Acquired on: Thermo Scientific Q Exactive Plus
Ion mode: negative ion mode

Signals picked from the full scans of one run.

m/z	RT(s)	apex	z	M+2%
956.877	39	1.1e5	-	-
587.906	40	1.1e6	-	-
588.904	40	1.1e6	1	32
276.954	40	1.1e6	-	-
728.880	40	1.0e6	-	-
390.933	40	9.2e5	-	-
630.877	40	6.3e5	1	72
358.944	40	6.0e5	-	-
115.989	40	5.7e5	-	-
131.984	40	5.3e5	1	-
602.882	40	5.0e5	1	73
746.857	40	4.9e5	1	-
744.857	40	4.8e5	-	-
731.380	40	4.5e5	1	-
558.910	40	4.1e5	-	-
426.883	40	4.0e5	-	-
702.884	40	3.7e5	1	33
786.893	40	3.6e5	2	-
672.890	40	3.6e5	2	-
284.908	40	3.4e5	-	-
428.880	40	3.4e5	1	73
102.989	40	3.3e5	-	-
360.941	40	3.2e5	-	-
860.888	40	3.1e5	1	-
532.874	40	3.1e5	-	-
316.898	40	3.0e5	-	-
700.885	40	2.9e5	-	-
845.410	40	2.9e5	2	-
738.870	40	2.9e5	1	-
842.909	40	2.7e5	-	-
560.908	40	2.7e5	1	-
540.899	40	2.6e5	1	64
559.911	40	2.6e5	-	-
359.945	40	2.5e5	-	-
418.894	40	2.5e5	-	-
681.379	40	2.4e5	-	-
488.902	40	2.4e5	-	-
86.994	40	2.3e5	-	-
672.390	40	2.3e5	-	-
794.883	40	2.3e5	-	-
286.905	40	2.3e5	-	-
795.883	40	2.3e5	-	-
520.891	40	2.2e5	-	-
909.892	40	2.2e5	1	-
748.877	40	2.0e5	-	-
859.889	40	1.9e5	-	-
292.930	40	1.7e5	-	-
858.888	40	1.6e5	-	-
729.380	40	1.6e5	-	-
816.889	40	1.6e5	-	-
853.399	40	1.5e5	2	-
815.889	40	1.4e5	-	-
903.403	40	1.3e5	-	-
960.378	40	1.2e5	2	-
270.944	40	1.0e5	-	-
162.980	40	9.8e4	-	-
818.887	40	9.5e4	-	-
814.887	40	9.4e4	-	-
675.889	40	9.4e4	-	-
428.917	40	9.3e4	-	-
311.970	40	8.8e4	-	-
312.903	41	8.7e5	-	-
314.900	41	6.9e5	-	-
146.961	41	3.4e5	-	-
154.933	41	2.2e5	-	-
198.923	41	2.0e5	-	-
178.949	41	1.1e5	-	-
387.152	42	9.2e5	-	-
274.141	42	7.6e5	-	-
469.204	42	6.8e5	-	-
202.120	42	5.5e5	-	-
260.125	42	2.6e5	-	-
323.146	42	2.3e5	-	-
228.964	43	6.9e5	-	-
233.151	43	5.2e5	-	-
309.167	43	5.0e5	-	-
239.115	43	3.0e5	-	-
211.083	43	2.8e5	-	-
277.141	43	2.3e5	-	-
228.970	43	1.0e5	-	-
335.157	43	1.0e5	-	-
98.956	43	7.0e5	-	-
155.066	43	5.0e5	-	-
316.115	43	1.0e5	-	-
302.136	44	9.6e5	-	-
238.024	44	9.1e5	-	-
257.066	44	8.7e5	-	-
340.091	44	2.9e5	-	-
317.147	45	6.5e5	1	-
284.125	45	2.1e5	-	-
275.125	46	7.4e5	-	-
334.126	46	7.0e5	-	-
161.057	46	5.9e5	-	-
96.970	46	5.2e5	-	-
178.072	46	4.6e5	-	-
113.036	46	4.5e5	-	-
251.115	46	4.4e5	-	-
239.017	46	2.9e5	-	-
115.004	46	9.1e5	-	-
248.022	46	8.4e5	-	-
